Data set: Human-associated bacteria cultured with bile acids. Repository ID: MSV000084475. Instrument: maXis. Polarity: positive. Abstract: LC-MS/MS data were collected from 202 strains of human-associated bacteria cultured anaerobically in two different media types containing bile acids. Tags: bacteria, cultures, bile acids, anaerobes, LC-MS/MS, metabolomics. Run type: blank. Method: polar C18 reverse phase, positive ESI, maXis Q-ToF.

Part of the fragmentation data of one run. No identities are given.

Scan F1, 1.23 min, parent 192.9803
77.0362 7
82.0674 7
100.9352 7
101.9398 9
107.0493 25
118.0751 7
118.9466 7
131.0043 12
135.0447 100
164.9898 9

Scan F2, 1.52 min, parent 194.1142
90.9492 12
99.0635 8
104.0081 6
107.0490 84
111.0606 6
118.9493 10
124.8949 8
135.0440 100
136.0459 12
172.9548 7

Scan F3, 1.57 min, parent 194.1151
107.0493 84
116.9629 14
129.0614 10
135.0440 100
136.0059 10
136.9397 9
138.9996 10
150.0100 11
152.0665 9
170.9761 10

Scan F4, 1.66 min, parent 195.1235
82.9327 13
107.0486 67
118.9210 8
135.0435 100
136.9821 10
148.0074 10
165.9155 8
169.1363 16
170.9747 9
174.9657 8

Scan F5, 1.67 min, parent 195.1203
92.0594 12
107.0512 17
123.0425 14
135.0439 100
148.9900 11
152.9545 10
155.9068 13
169.1279 13
174.9863 11
176.9771 13

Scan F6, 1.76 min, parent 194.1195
85.9460 11
98.0515 7
99.0031 8
107.0494 52
125.0079 8
135.0445 100
136.0473 10
150.0528 11
168.9222 12
171.9366 7

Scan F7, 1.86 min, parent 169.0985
83.9810 9
84.9598 100
85.9635 11
86.9562 9
96.0825 11
110.9765 10
111.9614 9
121.0821 14
129.0690 11
149.0156 10

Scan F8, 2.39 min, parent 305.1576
84.9557 7
160.9654 10
168.9064 10
174.8998 7
187.9788 12
202.9497 7
212.9243 9
220.9907 7
224.9374 8
305.1595 100

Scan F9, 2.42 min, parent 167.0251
81.0700 10
84.9595 100
94.0061 9
95.0421 8
98.0635 7
102.9714 16
120.0793 30
125.9762 9
136.9480 10
150.9767 15

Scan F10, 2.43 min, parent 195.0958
91.0558 6
98.0583 11
107.0490 18
108.0525 5
135.0439 100
150.0131 8
151.0886 5
152.9512 5
154.0706 6
155.9199 6

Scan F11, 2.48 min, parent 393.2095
230.0231 12
268.8647 11
270.9684 10
272.9375 10
285.0898 14
289.8940 10
297.9895 12
318.8989 10
338.4051 13
393.2099 100

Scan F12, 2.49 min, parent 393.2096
149.0092 22
167.0213 10
233.8502 10
247.9277 12
250.9561 10
260.0804 17
303.1470 10
329.0770 11
345.2266 16
393.2097 100

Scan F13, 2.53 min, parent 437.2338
195.0314 11
224.9285 8
241.0799 12
256.8947 9
261.9006 10
307.9616 9
309.8921 9
310.9799 10
366.8587 9
437.2339 100

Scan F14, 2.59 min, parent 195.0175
77.0371 9
107.0491 50
108.0498 17
113.9419 8
127.0414 8
135.0439 100
137.0676 8
148.1118 9
153.0348 8
185.9262 8

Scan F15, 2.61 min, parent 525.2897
273.0460 8
386.8329 8
393.6937 8
396.4881 10
404.9024 9
405.8819 8
411.8584 9
418.6634 8
473.5316 10
525.2899 100

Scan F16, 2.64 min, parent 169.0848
78.0327 11
84.9593 100
85.9660 15
88.9812 12
96.9380 11
115.0201 11
122.9708 11
125.9857 21
127.0737 11
145.0156 10

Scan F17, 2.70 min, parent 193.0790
81.0692 8
100.9677 9
107.0486 47
108.9116 9
125.9392 10
132.0064 11
135.0442 100
139.0533 11
161.0170 7
189.0429 7

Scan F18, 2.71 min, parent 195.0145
91.0553 7
98.0588 11
100.9729 7
107.0499 33
126.9679 6
130.9999 8
135.0439 100
136.0467 9
155.0022 6
188.9463 9

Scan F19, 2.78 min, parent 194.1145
77.0386 12
90.9056 4
97.9912 4
98.0600 8
107.0485 46
116.9623 7
135.0436 100
145.0166 5
148.0051 5
180.9091 6

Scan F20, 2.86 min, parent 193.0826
82.9328 10
84.9599 11
90.9464 10
107.0479 53
107.9349 10
135.0438 100
153.0176 8
153.0664 11
159.0327 9
167.0252 11

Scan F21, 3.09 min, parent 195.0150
97.0639 5
98.0605 9
107.0471 12
108.0542 5
108.9130 5
124.1125 4
131.0059 4
135.0450 100
155.0793 4
172.9534 5

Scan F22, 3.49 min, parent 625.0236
393.9724 3
415.9756 2
455.9857 3
477.9892 4
540.0051 12
558.0131 5
622.0294 100
623.0306 15

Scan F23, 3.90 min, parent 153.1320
82.0653 53
91.0541 100
96.0817 47
105.0694 28
111.0892 38
121.9491 44
125.0336 31
134.9394 57
138.9598 38
144.0465 29

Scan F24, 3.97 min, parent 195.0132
98.0610 12
98.9853 7
107.0457 6
109.9595 5
114.9440 6
116.9638 5
121.1032 5
135.0442 100
141.0105 6
174.9802 8

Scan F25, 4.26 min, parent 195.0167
77.0413 7
98.0617 7
107.0514 39
124.1111 14
135.0440 100
136.0523 9
137.0526 8
147.9676 8
152.9459 9
172.9392 8

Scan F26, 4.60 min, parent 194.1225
107.0486 100
127.9995 12
131.0111 13
135.0438 97
136.0484 19
138.0514 12
151.9630 10
153.1215 14
160.0877 10
194.1187 16

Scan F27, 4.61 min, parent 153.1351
82.0649 11
84.9605 9
85.9442 11
86.0444 9
95.0590 9
101.9870 9
123.0936 9
127.0860 9
131.0530 9
153.1386 100

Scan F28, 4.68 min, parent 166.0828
84.9599 100
93.0677 4
103.0528 10
105.0459 6
107.0479 7
120.0782 19
124.0529 5
124.0865 4
150.9408 5
164.0903 6

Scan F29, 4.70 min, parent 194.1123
79.0536 7
107.0487 76
120.9977 8
122.0837 11
135.0450 100
136.0518 9
136.1080 9
150.9313 10
159.0254 10
177.1046 10

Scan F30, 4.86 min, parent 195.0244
95.0469 8
95.0883 7
107.0489 18
109.0123 7
135.0450 100
136.0496 11
154.9385 11
156.9658 6
167.0628 10
183.0016 6
